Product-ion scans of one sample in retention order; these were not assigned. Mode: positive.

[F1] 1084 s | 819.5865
m/z intensidade
183.973 999
185.053 107
221.975 368
222.965 56
508.357 44
565.123 90
603.656 60
627.566 67
628.577 66
676.868 41
717.492 45
718.531 294
719.614 70
733.563 66
760.434 74
788.696 166
801.731 47
802.546 112

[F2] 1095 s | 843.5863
m/z intensidade
184.908 211
205.996 226
267.014 145
277.191 170
377.393 373
473.204 216
491.503 590
526.576 146
561.203 166
569.665 121
578.477 239
583.295 396
629.625 777
678.976 138
704.580 277
707.529 215
718.767 122
730.537 159
738.550 652
745.746 156
749.724 292
750.972 416
758.869 279
764.545 153
768.602 385
771.696 130
772.478 118
778.528 118
783.493 330
789.352 212
803.180 169
809.651 177
815.536 188
825.632 999
830.546 169
835.696 127

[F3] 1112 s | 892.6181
m/z intensidade
258.108 461
456.146 70
478.343 74
566.122 60
587.681 45
634.211 125
635.628 999
693.606 86
707.609 65
733.571 82
738.676 56
780.266 49
786.539 42
791.477 200
860.544 50
874.402 150
875.311 81
875.978 116

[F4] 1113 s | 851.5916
m/z intensidade
285.358 99
387.339 205
389.772 77
400.351 173
459.178 224
467.303 158
490.417 74
521.424 112
543.040 235
562.598 89
578.402 222
584.529 86
591.447 243
611.792 358
630.015 142
644.558 100
652.767 263
666.436 999
674.086 344
685.207 177
687.436 245
710.295 363
711.524 92
723.534 124
738.483 107
745.782 75
748.509 298
751.654 93
762.665 93
764.493 650
793.722 311
815.371 188
828.679 76
829.851 205
830.606 313
833.658 653

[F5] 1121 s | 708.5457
m/z intensidade
184.074 999
185.077 267
186.078 122

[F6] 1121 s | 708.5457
m/z intensidade
183.979 999
184.985 313
185.974 128

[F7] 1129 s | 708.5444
m/z intensidade
184.074 999
185.077 275
186.078 126

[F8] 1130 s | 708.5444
m/z intensidade
183.975 999
184.990 339
185.988 133

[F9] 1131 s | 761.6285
m/z intensidade
184.086 362
227.168 945
255.288 999
281.998 249
321.350 100
339.376 119
355.994 221
363.279 229
371.330 69
376.268 60
422.389 72
476.347 394
504.230 293
513.350 73
523.406 392
526.393 253
543.614 140
576.651 226
600.480 186
633.975 580
635.305 465
645.555 156
685.758 397
732.710 111
741.620 63
743.671 534
744.593 568

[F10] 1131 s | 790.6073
m/z intensidade
184.031 265
605.594 115
610.621 91
649.569 999
732.672 125

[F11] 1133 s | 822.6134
m/z intensidade
183.943 999
185.107 289
186.091 156
222.960 421
224.114 141
227.266 64
345.416 51
447.434 102
510.319 90
523.476 72
524.314 69
537.615 53
599.540 84
611.648 270
630.629 46
637.545 361
639.585 53
656.545 76
663.859 45
673.207 113
681.616 222
691.526 68
698.635 51
704.517 282
705.596 263
723.160 55
730.535 99
742.714 46
754.684 103
758.525 57
759.542 133
762.506 94
764.442 913
767.092 44
804.862 182
805.466 107

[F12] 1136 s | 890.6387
m/z intensidade
202.103 119
307.161 116
341.109 68
505.172 194
564.347 71
606.342 73
611.683 96
623.272 127
627.511 86
629.627 157
630.634 484
705.586 448
706.951 86
754.583 80
770.561 43
796.629 144
832.701 999
833.457 118
852.392 64

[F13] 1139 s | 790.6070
m/z intensidade
184.005 999
524.335 105
605.433 67
649.563 218
732.500 645

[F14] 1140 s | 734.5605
m/z intensidade
184.017 999
185.013 279
186.026 109

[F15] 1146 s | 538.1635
m/z intensidade
91.058 60
147.066 62
149.045 687
150.045 122
151.042 154
167.056 259
168.056 47
169.052 66
221.085 87
223.064 95
223.083 52
224.065 45
225.044 41
225.062 54
239.095 74
241.093 50
281.052 352
282.053 149
283.050 436
299.063 754
300.064 366
301.060 999
328.964 66
343.017 110
344.977 113
345.977 78
346.975 281
359.029 77
360.029 71
361.027 230
415.038 100
416.039 96
417.036 726
505.103 49

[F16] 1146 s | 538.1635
m/z intensidade
281.062 113
282.035 45
283.050 145
505.060 447
521.115 999

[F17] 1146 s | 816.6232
m/z intensidade
184.003 88
605.734 49
630.321 226
631.627 999
675.692 270
704.622 58
757.482 77
758.620 691
798.695 45
799.909 45

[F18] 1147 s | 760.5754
m/z intensidade
184.074 999
185.077 228
186.078 90
577.564 184
701.556 110

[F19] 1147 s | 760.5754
m/z intensidade
184.049 746
185.024 161
186.038 52
700.871 76
701.626 999

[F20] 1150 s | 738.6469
m/z intensidade
184.042 999
185.024 158
721.672 145

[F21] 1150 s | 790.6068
m/z intensidade
184.007 320
605.613 332
649.605 999
731.644 99
732.577 448

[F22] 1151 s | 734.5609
m/z intensidade
184.052 999
185.048 270
186.081 107

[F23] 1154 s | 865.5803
m/z intensidade
303.692 56
478.392 40
479.317 101
483.524 59
526.496 99
527.353 190
537.391 85
583.341 68
605.633 65
608.448 126
626.604 47
679.649 79
680.708 320
732.751 105
733.717 310
734.593 999
783.567 85
805.732 150
806.501 84
847.729 227
856.002 112
865.576 59

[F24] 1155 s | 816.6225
m/z intensidade
184.006 176
478.352 54
629.593 114
630.557 156
631.607 999
674.858 46
675.609 428
718.794 57
756.651 76
757.624 94
758.620 692

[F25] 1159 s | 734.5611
m/z intensidade
184.033 999
185.027 248
186.012 107

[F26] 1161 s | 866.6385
m/z intensidade
262.117 57
459.346 54
628.553 47
643.595 77
656.304 49
681.587 80
682.512 999
725.901 68
726.611 40
736.649 41
809.530 340
849.628 43

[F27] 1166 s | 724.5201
m/z intensidade
359.247 163
360.261 321
361.281 216
364.274 698
365.280 999
366.260 547
583.535 82
706.519 344

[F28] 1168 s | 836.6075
m/z intensidade
183.998 999
184.995 281
185.973 106

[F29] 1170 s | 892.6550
m/z intensidade
255.218 240
401.281 76
421.291 91
423.310 84
429.354 54
502.226 71
523.434 113
526.563 158
531.423 84
532.533 83
606.521 58
608.381 178
609.404 144
611.576 73
613.577 336
618.785 141
636.489 60
651.583 424
693.275 287
707.781 999
747.794 71
751.670 180
758.431 111
759.793 214
761.480 976
788.667 271
791.633 455
803.532 134
834.775 482
848.714 94
855.550 95
857.641 58
860.548 107
874.809 484
875.579 234
876.378 90

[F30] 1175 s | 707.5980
m/z intensidade
184.074 999
185.077 261
186.078 108

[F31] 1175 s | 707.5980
m/z intensidade
183.985 999
184.962 336
185.982 144
689.554 79

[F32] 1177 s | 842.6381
m/z intensidade
183.991 999
255.248 43
556.377 52
656.793 88
657.634 536
659.645 110
701.666 140
782.984 105
783.651 243
784.601 94
824.884 57
842.642 51

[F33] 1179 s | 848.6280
m/z intensidade
129.056 49
142.167 59
184.074 999
184.145 52
185.077 181
193.905 50
204.257 62
223.085 514
224.086 99
294.058 75
298.235 54
321.981 56
364.094 61
403.303 60
412.729 54
719.815 64
722.497 65
743.149 68
788.342 60

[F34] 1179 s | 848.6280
m/z intensidade
184.069 405
185.134 183
186.035 60
223.049 344
224.000 66
227.072 122
244.032 42
283.259 60
341.321 86
415.178 42
452.412 67
464.422 54
476.781 64
477.398 52
488.295 62
508.253 54
530.278 55
556.555 44
564.016 119
565.318 72
566.252 152
605.615 554
609.598 117
627.028 46
665.484 300
707.675 98
750.513 45
757.626 41
788.681 118
789.548 355
790.555 999
799.592 79
813.635 44
830.570 91
831.734 76

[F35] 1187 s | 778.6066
m/z intensidade
109.101 41
184.074 999
605.550 217
637.521 178

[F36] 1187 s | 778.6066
m/z intensidade
184.117 43
593.537 100
605.578 999
637.642 251
720.602 116

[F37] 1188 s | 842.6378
m/z intensidade
184.100 186
227.163 154
255.220 130
283.245 52
328.219 70
526.059 47
558.525 59
655.462 117
657.583 999
659.547 85
701.624 946
744.772 58
748.548 70
783.543 961
784.656 124
799.214 41

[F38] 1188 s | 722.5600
m/z intensidade
184.074 999
185.077 270
186.078 113

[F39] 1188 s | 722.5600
m/z intensidade
184.024 999
185.029 320
185.999 143

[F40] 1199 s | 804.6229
m/z intensidade
184.075 106
605.557 53
619.531 777
631.550 176
663.437 503
745.944 206
746.665 999
761.319 85
787.047 114

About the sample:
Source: Homo sapiens
Mass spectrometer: LTQ Orbitrap Velos
Study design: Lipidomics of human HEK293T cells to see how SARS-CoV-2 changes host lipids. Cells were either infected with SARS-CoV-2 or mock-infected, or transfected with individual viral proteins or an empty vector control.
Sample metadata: strain: HEK293T-ACE2; material: cells; treatment: SARS-CoV-2 infection (USA-WA1/2020)
Project: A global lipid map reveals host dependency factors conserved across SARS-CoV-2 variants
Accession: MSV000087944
